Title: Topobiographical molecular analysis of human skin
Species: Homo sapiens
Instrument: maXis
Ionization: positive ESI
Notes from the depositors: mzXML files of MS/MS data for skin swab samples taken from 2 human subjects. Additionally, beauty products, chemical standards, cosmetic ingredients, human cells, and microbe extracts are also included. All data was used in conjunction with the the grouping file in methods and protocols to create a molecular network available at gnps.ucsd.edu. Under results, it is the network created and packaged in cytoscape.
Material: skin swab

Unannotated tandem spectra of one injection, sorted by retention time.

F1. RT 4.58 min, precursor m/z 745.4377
177.1115:5
240.2306:100
241.2338:18
343.2944:47
344.2963:11
365.2763:14
528.1359:4

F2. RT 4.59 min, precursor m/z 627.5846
124.0816:5
177.1041:5
240.2307:100
241.2362:18
260.1782:5
265.1564:5
343.2929:99
344.2982:19
345.2979:7
590.3668:6

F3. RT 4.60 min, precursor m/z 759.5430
206.0981:7
240.2302:100
241.2342:31
343.2943:70
344.3006:21
365.2780:20
366.2722:6
393.2049:6
463.7747:6
574.3427:6

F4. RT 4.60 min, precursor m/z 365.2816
109.1029:12
126.0525:18
127.0581:12
240.2303:100
241.2326:25
262.2157:19
307.2702:69
308.2717:25
349.2498:29
362.7704:44

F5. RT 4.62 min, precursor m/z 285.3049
103.0747:5
111.0826:4
240.2316:100
241.2344:25
245.0786:6

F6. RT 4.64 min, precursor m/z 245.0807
99.9680:6
121.0313:6
146.0968:6
149.1316:7
160.9795:6
181.1573:7
188.0861:7
208.0838:7
231.0216:6
245.0777:100

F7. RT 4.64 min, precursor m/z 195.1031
90.0249:7
93.0300:6
95.0478:17
111.0470:6
111.9981:9
121.0270:22
139.0381:100
140.0376:18
149.0190:7
176.9869:6

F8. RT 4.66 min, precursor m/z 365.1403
121.0415:58
150.1423:61
201.0462:61
218.1368:74
243.1035:100
265.1436:71
327.2396:61
344.2213:68
349.2093:61
363.2946:61

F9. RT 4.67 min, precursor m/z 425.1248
145.1035:28
191.0890:28
207.1384:29
227.0619:29
275.1270:58
309.0705:30
363.2640:30
395.0645:66
410.0970:100
411.1017:43

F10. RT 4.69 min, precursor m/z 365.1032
106.0552:6
192.9956:5
252.1914:7
262.2106:7
263.1855:6
333.0194:5
350.0761:10
350.2751:5
363.2531:7
365.1000:100

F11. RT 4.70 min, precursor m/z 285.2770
109.0635:22
143.0869:20
149.1282:34
153.1242:19
167.1410:20
177.1603:27
229.1007:22
240.2297:100
241.2425:27
245.0709:19

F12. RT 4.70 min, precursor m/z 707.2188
199.1311:6
324.2292:6
335.0510:13
350.0777:8
363.2565:7
365.0979:100
366.1002:20
366.1380:12
367.1104:14
609.3624:6

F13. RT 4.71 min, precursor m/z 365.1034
101.0563:88
118.0663:88
123.0387:88
123.1115:92
149.0238:88
223.1722:88
258.1365:88
269.1759:84
306.2007:92
333.1609:100

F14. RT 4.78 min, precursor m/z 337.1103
125.1048:77
133.0893:68
211.0541:68
223.1663:71
276.0371:87
280.1216:74
284.2227:74
296.7186:74
319.1976:71
335.2224:100

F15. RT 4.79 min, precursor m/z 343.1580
105.0334:21
135.1176:9
163.0738:27
164.0799:11
226.2143:13
240.2326:100
241.2342:16
254.2444:24
255.2486:11
291.1952:10

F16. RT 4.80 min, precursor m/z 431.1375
287.0568:40
311.0593:21
329.0648:19
345.0611:19
357.0568:33
373.0511:27
387.0716:21
388.0744:29
403.1008:28
431.1318:100

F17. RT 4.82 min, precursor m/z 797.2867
107.0486:7
209.1117:8
229.1279:8
365.1362:100
366.1382:13
367.1461:9
425.0812:17
455.1301:22
456.1297:9
694.4041:8

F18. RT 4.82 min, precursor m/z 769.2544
169.0855:15
335.1792:20
335.2183:82
336.2194:21
337.1034:77
338.1080:46
425.0819:17
426.0963:19
455.1326:100
456.1261:18

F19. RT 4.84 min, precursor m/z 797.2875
363.2151:6
365.1364:100
365.1865:6
366.1394:28
367.1440:12
367.2047:6
425.0806:8
455.1304:34
456.1316:12
795.3768:6

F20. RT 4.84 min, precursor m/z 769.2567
333.2066:9
335.2189:100
336.2213:14
337.1037:65
338.1029:16
339.1063:9
341.2060:17
425.0826:10
455.1281:63
456.1232:9

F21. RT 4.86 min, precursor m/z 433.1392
233.0811:42
289.0689:82
327.0508:49
345.0604:100
346.0678:85
358.0674:37
373.0536:69
403.1008:63
418.1234:66
430.2251:35

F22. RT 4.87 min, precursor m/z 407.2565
93.0435:7
107.0835:7
111.0471:8
120.9810:7
121.0397:12
171.1184:6
373.1910:7
389.2439:38
405.2204:7
407.2546:100

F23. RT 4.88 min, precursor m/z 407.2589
93.0666:33
121.0379:44
122.1077:31
267.1550:39
313.2055:37
348.9940:81
389.2411:100
390.2425:53
405.2274:44
405.2595:62

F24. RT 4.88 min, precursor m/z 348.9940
98.9848:20
272.9777:10
273.9799:7
274.9802:8
301.1703:6
329.2267:11
331.0027:33
333.2302:10
347.1913:8
348.9900:100

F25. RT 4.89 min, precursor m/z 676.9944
98.9838:4
329.0013:5
331.0043:5
348.9886:100
349.9940:11
350.9863:95
351.9887:7
352.9833:22
353.9888:5
367.0016:4

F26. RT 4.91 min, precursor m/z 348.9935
98.9826:45
174.9905:12
176.9865:25
252.9940:20
272.9814:46
273.9846:10
274.9756:32
331.0036:14
347.2179:16
348.9898:100

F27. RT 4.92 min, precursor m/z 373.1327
135.0406:39
183.0282:100
211.0232:77
228.0404:41
229.0460:35
297.0766:35
300.0605:77
343.0791:91
345.0824:41
358.1034:75

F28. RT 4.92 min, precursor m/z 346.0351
98.9821:100
163.0751:13
174.9908:82
175.9959:15
176.9895:13
240.2297:27
250.9985:27
252.9965:36
327.0052:12
329.0065:16

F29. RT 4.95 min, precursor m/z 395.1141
155.1037:11
205.1205:15
241.2096:9
365.0648:14
378.2789:10
380.0861:34
381.0898:10
393.1765:9
393.2564:11
395.1093:100

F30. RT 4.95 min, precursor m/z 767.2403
105.0687:7
365.0611:25
366.0623:7
367.0712:7
395.1086:100
395.2423:10
396.1097:22
424.2091:7
565.9835:7
757.9244:6

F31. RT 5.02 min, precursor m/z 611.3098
99.0419:3
131.0704:4
227.1280:4
231.7505:3
280.2651:4
291.2000:3
556.2910:3
577.3749:3
597.3315:4
611.3020:100

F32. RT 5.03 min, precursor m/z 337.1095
109.0989:38
161.1309:29
222.1102:35
245.1034:29
274.1378:29
304.1933:32
309.0567:32
317.1621:29
318.7006:29
335.2206:100

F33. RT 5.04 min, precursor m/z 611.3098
98.9845:9
102.0722:12
161.1125:10
254.1400:10
365.1311:13
401.2210:10
555.2994:13
573.3312:14
609.3423:12
611.3030:100

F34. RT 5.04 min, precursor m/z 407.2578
93.0454:14
121.0374:23
127.0044:9
189.1017:8
305.1753:10
389.2463:35
391.2600:9
398.1644:9
401.0219:8
407.2522:100

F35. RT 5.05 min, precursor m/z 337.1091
91.0559:48
131.0899:48
155.1086:57
263.1210:55
298.2754:50
301.0631:55
317.0947:52
322.2097:50
335.1453:55
335.2181:100

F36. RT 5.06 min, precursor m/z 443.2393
313.1302:18
327.1534:21
328.1448:14
341.1701:24
342.1678:20
357.1239:40
386.1595:62
387.1693:14
415.1992:100
416.2047:18

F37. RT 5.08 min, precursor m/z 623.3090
161.0955:11
200.1423:8
205.1318:8
265.1729:10
282.1884:9
309.1230:9
309.1803:10
621.2988:11
621.4179:25
623.3002:100

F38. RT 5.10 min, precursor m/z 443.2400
133.1076:30
265.1405:35
327.1462:30
340.3180:45
341.1619:55
342.1616:37
358.1317:39
386.1548:100
387.1610:95
415.2039:81

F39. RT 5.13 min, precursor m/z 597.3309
118.0895:5
125.0952:6
227.1240:6
285.1219:5
317.1268:5
396.2391:5
518.9796:6
559.3409:10
595.3466:19
597.3236:100

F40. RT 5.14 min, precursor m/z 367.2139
145.1013:6
147.0549:12
163.1156:6
189.1757:6
225.0355:6
243.0941:6
266.2504:9
348.2466:6
365.1356:100
367.2145:16

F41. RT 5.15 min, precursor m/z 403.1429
159.0423:58
227.0698:58
269.0425:77
270.2410:55
315.0493:89
329.0584:55
330.0761:56
357.0568:56
388.1161:100
401.1662:55

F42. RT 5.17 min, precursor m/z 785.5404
268.2628:100
269.2659:15
371.3257:58
372.3289:15

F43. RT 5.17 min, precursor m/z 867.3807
268.2586:12
371.3258:7
393.3099:5
437.1927:9
451.3111:6
453.1657:100
454.1674:25
455.1650:21
455.2715:4
456.1676:7

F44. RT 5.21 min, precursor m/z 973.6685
268.2614:100
269.2664:36
371.3254:84
372.3282:19
373.3306:6
393.3054:8
463.5137:7
512.3694:6
561.3349:9
564.3477:8

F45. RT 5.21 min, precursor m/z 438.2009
121.0925:79
163.1434:100
205.0919:100
228.1087:89
237.2549:82
320.1182:89
338.1035:86
343.1562:75
435.2821:79
436.2181:93

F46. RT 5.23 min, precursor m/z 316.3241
105.0321:16
106.0900:17
149.0591:60
150.0595:20
263.2371:27
269.2636:84
278.2280:18
280.2579:16
313.3178:24
314.3240:100

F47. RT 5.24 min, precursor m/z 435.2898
111.1120:24
119.0846:74
121.0389:48
135.0791:36
139.0468:25
164.0767:23
283.1411:38
417.2749:100
433.2158:26
433.2688:32

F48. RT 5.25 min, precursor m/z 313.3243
105.0305:8
147.0451:7
149.0597:8
167.1418:6
268.2628:54
269.2664:13
270.2834:6
277.2094:6
279.2321:15
313.3202:100

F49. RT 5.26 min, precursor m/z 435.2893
121.0381:29
137.0961:8
188.1134:8
239.1667:8
282.1398:12
326.1581:8
399.2442:8
417.2713:14
433.2148:10
435.2855:100

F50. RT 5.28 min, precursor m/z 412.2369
105.0340:10
105.0708:10
119.0846:100
135.0788:27
177.0905:44
178.0899:7
201.1124:7
281.1400:8
377.2036:12
391.2074:7

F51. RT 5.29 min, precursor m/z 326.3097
95.0835:11
109.0988:14
266.2116:14
267.2690:25
268.2603:31
273.1740:11
285.2770:100
286.2822:40
303.2872:20
308.2959:26

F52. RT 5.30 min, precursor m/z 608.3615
102.0662:8
164.0742:8
188.0234:8
226.2149:14
240.0314:8
244.2247:11
365.1354:100
366.1397:33
366.2923:10
367.1974:8

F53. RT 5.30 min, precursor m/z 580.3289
226.2188:10
257.2333:7
266.2087:17
335.1234:12
335.2164:72
336.2209:11
337.1020:100
337.2304:12
338.1067:12
578.3390:9

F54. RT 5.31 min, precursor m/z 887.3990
91.0559:44
155.0699:41
300.1833:48
643.2833:44
648.3408:49
781.4759:52
866.4134:44
867.3810:44
883.4245:46
884.4366:100

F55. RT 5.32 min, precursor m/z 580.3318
134.0682:9
155.0022:9
199.1686:9
335.1177:17
335.2179:23
337.1024:100
337.1978:11
338.1025:30
578.3392:10
578.3715:9

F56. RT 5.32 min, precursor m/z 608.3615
120.0839:8
131.0809:8
213.0170:8
365.1349:100
366.1349:23
367.2060:14
367.2807:9
531.3154:8
606.3605:9
606.4022:10

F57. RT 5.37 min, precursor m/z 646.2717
105.0332:10
149.0594:46
150.0625:6
315.1208:21
316.1238:6
332.1477:6
337.1030:100

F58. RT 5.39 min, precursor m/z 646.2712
105.0322:8
149.0589:46
150.0614:5
315.1208:24
316.1239:8
332.1473:7
337.1038:100

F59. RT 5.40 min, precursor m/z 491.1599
105.0305:19
149.0606:19
197.0096:12
224.1326:10
334.0949:100
335.0971:12
455.3448:13
471.3360:24
475.1046:20
488.3274:16

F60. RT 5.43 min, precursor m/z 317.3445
105.0330:19
106.0352:5
149.0586:100
150.0628:13

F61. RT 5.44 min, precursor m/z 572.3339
97.0634:11
120.9545:18
213.1185:10
289.1419:100
290.1454:34
311.1293:12
385.2375:9
541.3243:9
553.8224:11
568.8768:9

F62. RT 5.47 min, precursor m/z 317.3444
105.0315:29
127.1097:8
129.0696:8
149.0587:100
150.0618:19
151.0628:7
151.1111:11
153.1300:9
253.2485:7
263.2340:11

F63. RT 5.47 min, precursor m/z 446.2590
115.9663:9
116.9865:10
135.0790:22
173.0927:25
191.1055:100
192.1099:15
213.9319:12
237.1466:62
400.1315:12
413.3138:11

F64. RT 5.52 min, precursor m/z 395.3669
95.0845:56
105.0697:51
121.0358:53
183.1216:58
187.1522:53
201.9891:51
280.1585:56
331.1455:82
377.3562:64
393.2653:100

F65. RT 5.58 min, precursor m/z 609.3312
97.0634:68
107.0830:76
227.1230:84
267.1581:100
277.2177:71
311.1260:87
328.1181:79
400.2357:100
406.2868:68
607.3480:76

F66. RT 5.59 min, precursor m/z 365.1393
143.0814:41
189.1292:37
199.1639:100
269.2354:36
325.1465:59
336.9131:41
341.1315:66
344.1959:36
362.2685:36
363.1886:44

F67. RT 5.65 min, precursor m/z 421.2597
117.0896:52
130.9784:50
159.1156:50
209.1520:55
235.0764:50
257.1248:52
320.2910:70
384.3106:66
399.1567:61
419.2809:100

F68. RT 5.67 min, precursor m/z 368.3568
109.0615:6
135.1177:7
149.1307:6
282.2802:6
324.1291:7
337.1685:6
348.3505:8
365.9483:6
366.1404:17
368.3522:100

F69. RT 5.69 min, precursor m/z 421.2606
135.1269:29
221.9651:24
231.1927:43
245.0661:23
262.0516:26
301.2047:23
320.2921:100
333.2047:39
337.2100:23
419.2036:24

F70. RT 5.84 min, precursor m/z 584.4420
227.2009:13
245.1336:9
360.3072:10
402.3584:8
568.3384:9
575.9260:43
576.4219:25
582.3752:9
582.4148:10
584.4351:100

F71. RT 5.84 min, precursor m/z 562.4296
111.0701:13
227.1952:10
254.2195:9
296.3336:12
388.3291:12
553.9055:46
554.4129:24
554.9081:19
555.0118:11
562.4221:100

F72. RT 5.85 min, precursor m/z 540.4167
133.0860:9
309.7108:9
340.3582:9
375.3373:10
509.9874:9
521.3475:13
531.8964:66
532.4001:39
533.3918:11
540.4103:100

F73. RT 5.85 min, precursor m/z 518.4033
117.0897:11
227.1959:10
296.3249:10
340.3546:13
398.9226:10
428.3997:10
474.2636:10
509.8798:100
510.3864:50
510.8848:19

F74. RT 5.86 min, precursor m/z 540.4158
227.1959:14
334.2143:12
430.3776:15
444.2722:11
460.3945:11
531.8961:93
532.3980:23
538.3464:14
538.3867:12
540.4078:100

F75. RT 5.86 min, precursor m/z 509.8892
227.2012:10
302.7553:9
340.3573:17
402.3542:11
469.7973:11
476.8346:9
487.9037:9
507.3460:14
508.3497:11
509.8827:100

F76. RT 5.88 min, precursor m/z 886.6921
114.0887:8
227.1980:8
233.0773:9
296.3317:16
336.2454:10
366.2449:8
380.2611:8
472.6802:9
635.0552:8
886.6835:100

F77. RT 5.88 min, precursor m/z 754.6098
209.1348:12
217.1016:11
227.1990:15
296.3324:14
297.3353:12
336.2395:13
433.2737:10
666.3701:10
751.4236:13
754.5997:100

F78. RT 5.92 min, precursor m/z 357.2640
105.0330:34
163.0746:100
357.2599:46

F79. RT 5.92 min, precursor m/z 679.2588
204.1506:11
309.2859:11
337.1048:100
338.1063:14
339.2891:10
365.1343:75
366.1397:20
367.1317:11
444.0835:13
677.4841:13

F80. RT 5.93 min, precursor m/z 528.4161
133.0840:21
177.1112:13
221.1380:17
229.2154:26
265.1587:11
273.2400:14
372.2321:15
511.3820:100
512.3881:26
528.4105:95

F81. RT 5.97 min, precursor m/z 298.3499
111.1141:4
123.1225:3
127.1478:3
173.0640:4
173.1503:3
180.1445:4
240.2285:5
257.2461:14
263.2296:3
298.3457:100

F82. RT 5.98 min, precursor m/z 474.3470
109.0639:22
117.0887:17
121.0632:35
149.0949:99
150.1002:28
175.1326:31
207.1367:100
233.1752:21
265.1816:39
457.3125:43

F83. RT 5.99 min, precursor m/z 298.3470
123.0851:8
127.1457:11
137.1381:10
140.1132:8
141.0656:7
239.2364:8
245.2321:8
257.2501:28
275.2556:13
298.3454:100

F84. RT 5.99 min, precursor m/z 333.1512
100.9944:16
105.0345:27
119.0832:22
135.0437:15
149.0595:100
191.0150:15
253.2161:37
319.0783:17
331.0995:15
331.1574:15

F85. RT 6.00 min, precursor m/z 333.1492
105.0333:20
109.1031:7
149.0579:62
150.0644:10
185.0070:7
223.1161:9
253.2157:24
254.2211:12
313.2480:11
333.1472:100

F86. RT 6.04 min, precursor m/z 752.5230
121.0641:16
221.1394:10
233.1887:21
239.1513:16
255.2289:15
331.1627:10
735.4756:19
736.5012:13
749.3802:11
752.5119:100

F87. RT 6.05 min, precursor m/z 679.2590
240.1639:8
319.1946:10
337.1021:62
337.2043:9
338.1075:22
339.1076:11
365.1362:100
366.1347:19
406.2306:7
677.4796:10

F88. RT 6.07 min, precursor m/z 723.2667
365.1326:4
381.1077:100
382.1105:24
383.1066:13
721.4661:9

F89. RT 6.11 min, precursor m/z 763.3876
146.9811:7
221.0536:4
321.1423:9
365.1343:17
421.2315:100
422.2334:25
423.2375:7

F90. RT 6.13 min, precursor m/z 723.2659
151.0255:4
365.1325:30
366.1389:28
367.1407:4
381.1079:100
382.1079:15
383.1096:14
384.1126:4
721.0704:4

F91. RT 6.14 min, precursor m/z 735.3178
225.1525:22
241.1439:15
243.1615:50
259.1537:21
261.1729:21
287.1849:36
305.1999:20
313.2017:30
331.2126:49
735.3084:100

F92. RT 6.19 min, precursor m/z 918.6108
227.1998:88
247.9343:30
321.9301:48
433.9410:29
453.9525:29
565.9606:51
657.9670:33
677.9741:100
789.9873:59
918.6003:94

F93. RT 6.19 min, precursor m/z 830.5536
175.1355:9
227.1989:81
228.2023:25
239.1470:9
319.2878:12
336.3098:34
341.2674:12
416.2654:16
813.5175:10
830.5469:100

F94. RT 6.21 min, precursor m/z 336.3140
133.0840:53
151.0955:100
184.0777:25
213.2136:28
263.1501:27
276.0139:25
296.0990:25
318.1400:28
319.2775:67
334.3389:43

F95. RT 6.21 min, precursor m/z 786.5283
227.1977:100
228.2092:22
255.2314:14
443.2064:10
613.3492:10
769.4935:13
770.5109:8
771.4887:10
783.5894:8
786.5182:96

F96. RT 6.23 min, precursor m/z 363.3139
127.1097:34
133.0857:59
161.1333:37
164.0767:66
195.1241:100
202.1471:33
294.0691:56
305.1857:34
336.2855:33
363.3169:41

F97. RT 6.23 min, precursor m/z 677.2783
247.1525:8
255.2250:15
275.1920:9
283.2614:8
313.1384:8
335.1259:18
365.1347:100
366.1382:31
367.1371:22
384.7357:9

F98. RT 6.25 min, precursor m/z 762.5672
133.0863:47
177.1153:53
195.1264:44
252.1503:36
255.2314:77
287.2641:36
327.1936:40
745.5161:100
746.5335:42
760.5430:47

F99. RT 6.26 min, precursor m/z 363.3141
107.0711:24
130.0652:27
143.1154:30
143.9872:24
163.0741:57
164.0749:30
195.1214:100
236.2086:27
251.1662:30
327.2504:26

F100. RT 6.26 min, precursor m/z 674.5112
133.0847:15
255.2316:22
337.1000:10
365.1287:13
366.1458:10
503.3033:10
657.4735:35
658.4861:11
661.4211:9
674.5054:100

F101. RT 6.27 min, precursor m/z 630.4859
120.9557:12
177.1099:15
243.2328:18
255.2330:15
317.1748:30
415.2594:12
481.2685:11
613.4470:49
614.4630:21
630.4791:100

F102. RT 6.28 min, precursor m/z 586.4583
133.0856:19
175.0943:10
177.1119:19
255.2309:11
265.1559:10
287.2558:14
415.2514:13
569.4241:63
570.4296:22
586.4495:100

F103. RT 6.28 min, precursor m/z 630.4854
120.9562:13
133.0848:15
177.1129:13
199.2004:11
255.2291:21
317.1732:34
339.1591:22
613.4498:34
614.4500:14
630.4772:100

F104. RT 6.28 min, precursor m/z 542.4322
177.1071:11
221.1366:9
243.2280:23
287.2552:13
371.2247:32
393.3223:9
525.3973:92
526.4028:38
527.4114:9
542.4250:100

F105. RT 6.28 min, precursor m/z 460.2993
147.1222:6
195.1214:16
196.1193:6
223.1644:6
257.2595:6
363.3094:100
364.3122:31
365.3226:10
380.3412:6
457.3266:8

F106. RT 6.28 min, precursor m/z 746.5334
175.1322:11
227.1987:65
228.2023:25
229.2059:8
255.2292:9
256.2320:10
567.9191:8
729.5046:10
744.4609:9
746.5256:100

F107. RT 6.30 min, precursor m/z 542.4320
155.1755:12
177.1137:30
221.1396:18
243.2285:17
287.2577:20
327.1967:20
371.2290:19
466.2488:11
525.3995:100
526.3981:32

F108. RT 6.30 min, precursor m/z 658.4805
177.1106:7
227.1992:100
228.2013:12
255.2302:14
383.2029:36
569.3074:7
641.4450:26
642.4557:11
656.4910:21
658.4726:70

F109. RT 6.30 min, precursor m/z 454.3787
133.0840:36
177.1105:16
199.2147:14
243.2295:20
283.1742:37
287.2598:14
351.1495:13
437.3451:100
438.3528:34
439.3593:13

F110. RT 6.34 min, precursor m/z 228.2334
96.0864:5
125.0381:5
130.0086:5
141.9571:5
142.9656:5
145.9309:5
147.0812:5
163.9354:8
181.9464:7
228.2299:100

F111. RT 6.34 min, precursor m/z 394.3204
133.0841:11
134.0405:9
147.1174:10
227.1989:100
228.2005:16
254.0639:10
263.1227:15
306.1101:10
377.2845:9
387.1824:12

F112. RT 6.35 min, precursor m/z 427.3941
324.3250:100
325.3286:20
427.3886:15

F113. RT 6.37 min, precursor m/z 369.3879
93.0703:6
155.1433:6
163.0775:7
173.1190:5
227.1286:8
268.2608:7
324.3228:13
333.1307:6
367.3694:8
369.3829:100

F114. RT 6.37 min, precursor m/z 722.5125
103.0528:15
133.0863:28
227.1230:14
255.2284:14
283.2631:27
308.8890:13
379.1584:14
621.3778:17
705.4669:14
722.5061:100

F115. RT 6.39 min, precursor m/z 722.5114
177.1120:11
199.1338:8
265.1598:11
283.2612:21
365.1339:8
379.1511:13
460.2820:8
705.4758:28
706.4841:11
722.5027:100

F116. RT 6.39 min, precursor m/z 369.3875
137.0937:8
227.1305:10
268.2628:9
273.2495:8
275.1920:8
324.3268:44
345.2195:8
355.1027:13
362.9685:8
369.3822:100

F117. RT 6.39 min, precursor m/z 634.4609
133.0836:59
177.1139:33
265.1622:33
283.2627:71
291.2260:45
337.1037:50
339.1578:84
617.4233:100
618.4160:35
619.4276:46

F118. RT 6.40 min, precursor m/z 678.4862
93.0702:6
133.0862:15
247.2007:6
283.2600:7
291.2322:7
365.1339:15
597.3210:6
661.4532:21
662.4530:12
678.4767:100
